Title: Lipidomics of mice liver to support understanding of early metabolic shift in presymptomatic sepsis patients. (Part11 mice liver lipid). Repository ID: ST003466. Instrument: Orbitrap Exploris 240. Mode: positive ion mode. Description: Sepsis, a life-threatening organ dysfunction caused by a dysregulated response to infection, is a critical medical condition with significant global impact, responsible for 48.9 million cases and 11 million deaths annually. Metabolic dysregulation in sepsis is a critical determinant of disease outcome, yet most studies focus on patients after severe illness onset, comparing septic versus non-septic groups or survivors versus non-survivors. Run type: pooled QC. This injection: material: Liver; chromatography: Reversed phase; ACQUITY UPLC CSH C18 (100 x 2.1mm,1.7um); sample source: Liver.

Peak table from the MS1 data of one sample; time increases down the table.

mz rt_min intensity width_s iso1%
841.172 10.35 9.5e5 6 85
745.555 10.35 6.2e5 6 -
857.147 10.36 3.3e6 7 48
983.315 10.36 1.3e6 8 -
801.160 10.36 1.2e6 8 -
969.299 10.36 8.7e5 3 -
892.214 10.38 1.3e6 7 -
360.363 10.39 8.4e5 43 -
986.306 10.39 5.8e5 5 -
1160.232 10.40 2.7e6 8 91
812.518 10.40 1.5e6 16 -
984.312 10.40 1.4e6 7 -
223.064 10.40 1.3e6 14 -
926.252 10.41 3.4e6 8 90
203.086 10.42 4.7e6 12 -
1044.335 10.42 3.6e6 13 -
861.236 10.42 2.6e6 11 -
982.312 10.42 2.0e6 10 -
357.067 10.42 1.5e6 3 -
341.018 10.42 1.3e6 11 -
227.022 10.42 1.2e6 12 -
874.487 10.42 1.2e6 16 -
718.575 10.43 1.0e6 7 -
791.539 10.44 5.5e6 10 40
1001.149 10.44 5.4e6 12 54
268.978 10.44 5.1e6 12 -
848.616 10.44 4.8e6 9 53
841.643 10.44 2.3e6 13 -
249.576 10.44 2.3e6 12 -
225.043 10.44 1.9e6 11 -
519.140 10.44 9.4e5 3 -
285.010 10.45 3.8e6 11 -
371.101 10.45 3.1e6 10 -
429.089 10.45 2.1e6 11 -
807.509 10.45 1.4e6 12 -
788.028 10.45 1.3e6 7 -
1022.217 10.46 4.6e6 12 60
1060.349 10.46 3.0e6 12 -
983.265 10.46 2.2e6 10 -
445.120 10.46 2.1e6 14 -
852.506 10.46 1.7e6 13 -
775.603 10.46 1.1e6 10 -
999.465 10.47 4.2e6 9 88
308.026 10.47 2.8e6 11 -
203.081 10.47 2.7e6 12 -
1002.179 10.47 2.0e6 12 -
361.026 10.47 1.9e6 10 -
249.826 10.47 1.9e6 12 -
609.528 10.47 1.7e6 10 -
250.076 10.47 1.6e6 12 -
842.647 10.47 1.4e6 10 -
227.448 10.47 1.4e6 12 -
850.623 10.47 9.7e5 8 -
806.505 10.48 2.4e6 12 -
1012.304 10.48 2.4e6 10 90
1049.300 10.48 1.4e6 5 -
627.534 10.48 1.4e6 8 -
787.531 10.48 1.4e6 8 -
283.030 10.48 1.3e6 12 -
415.037 10.48 1.3e6 11 -
344.976 10.48 1.2e6 8 -
281.051 10.48 1.2e6 7 -
266.999 10.48 9.8e5 10 -
1025.302 10.49 5.3e6 12 -
764.574 10.49 4.1e6 5 -
999.114 10.49 3.6e6 12 89
1024.304 10.49 3.4e6 9 -
860.236 10.49 3.4e6 4 -
706.496 10.49 1.9e6 8 -
684.556 10.49 1.4e6 11 -
250.325 10.49 1.4e6 12 -
772.566 10.49 1.3e6 12 -
1051.298 10.49 1.2e6 5 -
1001.180 10.51 4.3e6 12 -
1032.316 10.51 3.5e6 11 36
744.553 10.51 2.8e6 12 65
360.029 10.51 2.3e6 8 -
856.149 10.51 1.4e6 8 -
372.102 10.51 1.0e6 8 -
227.453 10.51 9.8e5 6 -
1045.332 10.52 2.5e6 4 -
751.559 10.52 1.2e6 7 -
1039.316 10.53 2.4e6 14 -
765.577 10.53 2.0e6 9 -
707.499 10.54 1.0e6 5 -
722.528 10.55 5.6e6 9 54
1101.267 10.55 1.7e6 10 -
1061.346 10.55 1.1e6 3 -
982.312 10.55 6.7e5 8 -
809.586 10.55 6.5e5 5 -
750.559 10.56 1.9e6 8 -
685.435 10.57 3.4e6 10 43
701.410 10.57 3.0e6 8 44
820.622 10.57 1.1e6 12 -
1074.233 10.57 1.1e6 7 -
954.280 10.58 9.7e5 6 -
875.490 10.58 6.0e5 4 -
1103.266 10.59 1.2e6 8 -
956.281 10.59 5.1e5 7 -
297.082 10.59 3.9e5 18 -
912.216 10.60 4.8e5 5 -
797.626 10.60 4.0e5 3 -
818.279 10.61 7.9e5 16 62
628.195 10.61 5.4e5 42 -
950.202 10.62 6.7e5 10 -
955.282 10.62 6.1e5 6 -
684.203 10.64 5.9e5 7 -
816.551 10.64 4.2e5 6 -
1013.263 10.65 2.7e6 10 95
1011.251 10.65 6.0e5 11 -
1010.252 10.65 5.7e5 9 -
821.625 10.65 4.9e5 6 -
952.198 10.65 4.3e5 8 -
540.535 10.66 8.0e5 10 -
1197.220 10.66 5.1e5 10 -
937.307 10.66 3.7e5 8 -
1043.291 10.67 9.5e5 7 -
1194.221 10.67 5.3e5 40 -
1007.167 10.67 4.2e5 9 -
949.199 10.69 8.6e5 9 -
951.198 10.69 8.0e5 7 -
1012.261 10.70 2.7e6 11 -
1040.305 10.70 1.3e6 7 -
1005.166 10.70 4.5e5 9 69
790.612 10.71 4.0e5 15 -
824.616 10.74 1.0e6 17 54
1041.332 10.81 7.1e5 17 104
629.454 10.82 3.5e5 10 -
1040.330 10.84 8.8e5 15 -
618.518 10.84 4.6e5 8 -
817.193 10.85 9.8e5 10 70
876.266 10.85 8.5e5 11 -
637.550 10.85 4.6e5 9 -
822.637 10.85 4.1e5 12 -
862.251 10.87 3.2e6 11 84
1107.170 10.87 7.8e5 15 -
855.150 10.87 6.9e5 12 79
608.525 10.87 5.3e5 10 37
613.481 10.87 4.6e5 11 -
938.248 10.87 4.4e5 11 94
720.590 10.88 1.8e6 12 44
910.217 10.88 1.0e6 9 75
617.514 10.88 8.7e5 9 -
690.604 10.88 6.4e5 11 43
658.475 10.88 6.1e5 10 -
836.616 10.89 4.3e6 11 52
676.588 10.89 2.9e6 10 48
1256.002 10.89 1.7e6 7 86
877.267 10.89 8.3e5 11 85
788.518 10.89 6.2e5 13 -
817.643 10.89 3.6e5 9 64
865.250 10.90 1.1e6 11 52
774.601 10.91 3.7e6 12 52
657.473 10.91 2.0e6 10 -
1132.201 10.91 6.8e5 11 86
1160.232 10.91 5.3e5 13 -
850.488 10.91 4.7e5 13 54
1488.101 10.91 3.6e5 8 94
661.555 10.91 3.6e5 8 -
766.536 10.92 2.3e6 12 49
834.599 10.92 1.7e6 9 42
1104.170 10.92 1.2e6 16 105
794.607 10.92 7.5e5 11 -
838.628 10.93 9.0e5 22 -
1108.169 10.93 5.8e5 12 -
371.240 10.93 5.7e5 14 -
782.505 10.93 4.0e5 12 61
1161.232 10.94 5.7e5 14 88
828.506 10.94 5.4e5 13 -
795.611 10.95 3.5e5 11 -
752.559 10.98 1.0e6 12 58
878.243 10.98 9.2e5 7 75
776.559 10.99 1.5e6 12 50
771.572 10.99 5.1e5 14 41
839.634 11.04 4.1e5 24 35
1180.187 11.05 5.4e5 11 65
1178.189 11.07 3.8e5 12 107
670.187 11.08 3.8e6 10 63
774.253 11.08 2.7e6 11 71
746.605 11.08 2.1e6 18 47
968.206 11.11 3.3e6 11 96
1088.250 11.11 9.5e5 28 71
1086.249 11.12 1.0e6 25 -
1067.132 11.12 5.8e5 23 58
1024.268 11.13 3.7e5 11 -
1100.266 11.14 2.8e6 24 106
1072.234 11.15 4.3e6 22 98
1087.251 11.15 9.6e5 28 -
996.236 11.15 7.2e5 10 83
1071.219 11.15 3.9e5 22 -
1070.218 11.15 3.6e5 22 -
1048.201 11.16 4.7e6 27 45
800.616 11.17 1.5e6 17 46
806.569 11.19 7.2e5 12 57
1065.133 11.19 5.5e5 22 85
1105.264 11.19 4.9e5 25 -
824.616 11.22 2.8e6 13 54
1148.307 11.22 8.5e5 12 -
1152.303 11.24 4.3e5 11 48
1149.307 11.25 9.8e5 11 101
850.251 11.30 9.2e5 53 75
1222.324 11.32 8.1e5 13 111
821.191 11.35 3.9e5 10 -
860.236 11.37 5.3e5 10 -
861.237 11.37 4.7e5 10 -
890.283 11.37 4.1e5 9 76
862.251 11.38 5.5e6 11 79
817.193 11.38 1.9e6 11 77
835.325 11.38 3.7e5 11 -
855.149 11.40 3.4e6 11 79
876.267 11.40 9.8e5 11 80
835.116 11.40 3.6e5 11 76
1086.291 11.45 4.0e5 9 -
1058.256 11.47 1.6e6 12 92
796.622 11.49 7.0e5 15 51
1087.293 11.51 3.7e5 8 98
658.541 11.55 4.2e6 11 45
686.572 11.55 1.2e6 10 50
984.237 11.56 4.1e6 13 90
663.496 11.56 2.8e6 11 49
679.470 11.56 1.9e6 10 50
782.569 11.56 8.9e5 15 53
700.588 11.56 4.5e5 10 51
1040.294 11.57 4.2e5 12 99
774.253 11.61 2.4e6 21 78
660.553 11.61 7.4e5 16 -
1107.170 11.62 3.7e5 15 -
1102.265 11.64 1.9e6 19 71
681.482 11.64 4.0e5 18 42
665.508 11.65 5.0e5 15 39
661.559 11.65 3.5e5 12 -
800.616 11.70 4.5e6 15 53
1104.266 11.70 7.6e5 17 47
1104.174 11.70 5.2e5 17 95
1149.307 11.70 5.1e5 13 100
1148.307 11.70 4.4e5 13 -
1100.266 11.71 2.1e6 18 100
1075.232 11.71 1.4e6 19 -
794.569 11.71 8.6e5 13 52
1086.249 11.71 7.3e5 18 -
1119.224 11.73 4.3e5 17 -
1072.234 11.74 2.4e6 19 97
758.570 11.74 1.2e6 3 52
806.569 11.74 8.9e5 3 -
1076.227 11.74 7.0e5 17 42
784.581 11.74 4.8e5 3 -
713.591 11.74 4.8e5 13 25
834.602 11.74 3.7e5 3 -
770.569 11.75 2.1e6 13 48
1087.249 11.76 6.9e5 17 94
1120.222 11.77 4.5e5 15 67
1118.223 11.77 4.0e5 19 -
1065.134 11.77 3.6e5 21 101
684.557 11.81 2.4e6 14 48
960.361 11.82 1.6e6 11 86
705.486 11.82 1.3e6 13 52
689.512 11.83 1.6e6 14 49
712.588 11.84 9.0e5 13 -
1134.256 11.87 1.1e6 13 107
838.632 11.88 1.6e6 15 60
752.559 11.88 1.5e6 13 47
1162.287 11.88 5.7e5 11 106
1190.316 11.88 4.8e5 12 110
1132.330 11.92 3.7e5 13 -
1076.273 11.95 5.7e5 12 -
1133.330 11.96 3.6e5 13 113
788.269 11.97 2.0e6 11 -
862.632 11.97 1.1e6 14 -
790.268 11.98 1.1e6 11 54
1077.272 11.98 6.1e5 13 97
728.230 11.99 3.8e5 12 64
785.653 12.00 2.5e6 14 51
789.270 12.00 1.4e6 11 -
863.635 12.00 6.6e5 14 -
759.637 12.02 1.9e6 14 52
772.621 12.02 6.9e5 16 55
950.201 12.05 6.4e5 11 -
949.200 12.05 6.0e5 13 -
988.234 12.06 5.6e6 13 -
1007.165 12.06 2.6e6 12 64
1006.167 12.06 2.5e6 12 -
1026.281 12.06 2.0e6 12 -
1040.297 12.06 1.5e6 14 100
782.569 12.06 1.5e6 13 55
991.186 12.06 1.3e6 12 -
990.191 12.06 1.2e6 12 -
1029.282 12.06 1.1e6 12 58
989.187 12.06 9.5e5 11 -
993.188 12.06 4.4e5 11 50
1011.251 12.08 7.7e5 10 -
1010.251 12.08 7.5e5 10 -
951.199 12.08 5.4e5 12 -
1005.166 12.09 2.8e6 12 -
989.237 12.09 2.2e6 12 31
1027.282 12.09 1.9e6 12 92
1009.165 12.09 1.1e6 14 56
992.188 12.09 7.9e5 12 -
762.601 12.11 2.4e6 15 -
912.237 12.11 1.4e6 12 -
966.308 12.12 5.0e5 16 -
936.269 12.13 7.6e5 11 87
911.237 12.15 2.6e6 12 -
913.237 12.15 6.3e5 11 37
763.604 12.16 1.2e6 15 29
964.301 12.16 4.5e5 13 97
1101.266 12.18 2.5e6 13 102
1086.249 12.18 6.2e5 13 107
1011.166 12.18 4.9e5 12 64
1073.235 12.19 2.2e6 13 86
1072.234 12.19 2.0e6 12 -
1105.262 12.20 4.9e5 11 40
1070.220 12.20 3.9e5 12 90
1100.266 12.21 2.4e6 12 -
741.266 12.21 9.0e5 11 72
1148.309 12.22 5.1e5 13 113
613.219 12.22 4.2e5 13 -
1162.284 12.23 1.1e6 12 101
1076.228 12.23 7.8e5 11 40
1224.249 12.23 3.6e5 13 58
740.265 12.25 1.2e6 11 -
1150.307 12.25 6.1e5 14 62
610.221 12.26 2.2e6 13 56
1134.254 12.27 2.8e6 13 104
1190.316 12.27 1.0e6 12 99
1194.314 12.30 4.5e5 13 -
837.256 12.32 4.7e5 17 55
834.258 12.38 1.4e6 16 82
288.922 12.42 5.4e5 130 -
589.480 12.43 4.0e5 12 -
1010.325 12.44 9.4e5 10 96
356.070 12.45 4.0e5 12 -
584.525 12.45 3.6e5 12 -
1029.177 12.46 4.8e5 12 64
668.263 12.47 4.6e6 10 56
938.284 12.47 2.1e6 12 88
308.026 12.47 3.7e5 12 -
639.496 12.49 1.9e6 12 47
892.390 12.49 1.5e6 11 70
655.470 12.49 1.4e6 11 40
810.598 12.49 1.0e6 18 -
900.295 12.49 9.1e5 10 -
818.212 12.49 7.7e5 9 64
877.273 12.49 3.8e5 10 80
202.078 12.50 3.5e6 13 13
299.062 12.50 1.0e6 12 -
907.313 12.50 6.5e5 10 -
813.675 12.50 6.2e5 12 -
1086.248 12.50 5.8e5 12 -
893.447 12.50 5.4e5 11 -
915.229 12.51 8.7e5 14 -
1065.135 12.51 5.5e5 11 82
1076.233 12.51 5.3e5 10 -
1049.205 12.51 5.3e5 10 -
445.120 12.51 4.7e5 12 -
634.541 12.52 2.5e6 10 49
934.345 12.52 2.2e6 11 85
816.215 12.52 1.9e6 10 78
893.206 12.52 1.7e6 9 73
815.213 12.52 1.6e6 11 -
662.572 12.52 8.8e5 11 39
203.086 12.52 8.2e5 12 -
268.978 12.52 6.4e5 12 -
1050.157 12.52 4.5e5 10 80
1089.251 12.52 3.9e5 15 -
811.669 12.53 2.5e6 12 57
1072.235 12.53 1.7e6 11 88
355.070 12.53 1.3e6 10 -
933.324 12.53 8.5e5 11 -
359.029 12.53 8.1e5 12 -
811.602 12.53 5.7e5 18 -
285.010 12.53 5.7e5 10 -
1087.250 12.53 4.9e5 12 -
223.078 12.53 3.9e5 12 -
1100.266 12.54 2.0e6 11 104
1088.250 12.56 5.6e5 11 -
758.568 12.56 5.6e5 12 65
916.228 12.56 4.6e5 14 -
785.654 12.57 8.8e5 12 -
913.233 12.58 2.4e6 14 61
919.310 12.58 1.3e6 12 -
1075.234 12.58 1.1e6 12 -
918.311 12.58 1.0e6 8 -
937.270 12.58 7.7e5 9 -
906.314 12.58 7.1e5 11 -
926.325 12.58 5.2e5 12 -
965.302 12.59 2.4e6 11 -
968.303 12.59 7.8e5 13 -
966.301 12.61 2.3e6 12 -
786.657 12.62 5.1e5 14 -
214.918 12.62 3.9e5 131 -
282.905 12.63 4.9e5 31 -
964.301 12.65 2.9e6 11 -
967.301 12.65 1.3e6 12 -
936.269 12.66 6.4e5 9 -
686.573 12.66 4.2e5 12 49
681.485 12.69 7.4e5 20 -
990.190 12.70 1.4e6 12 -
1045.297 12.70 1.1e6 13 47
994.186 12.70 3.6e5 11 -
1017.265 12.72 1.3e6 12 -
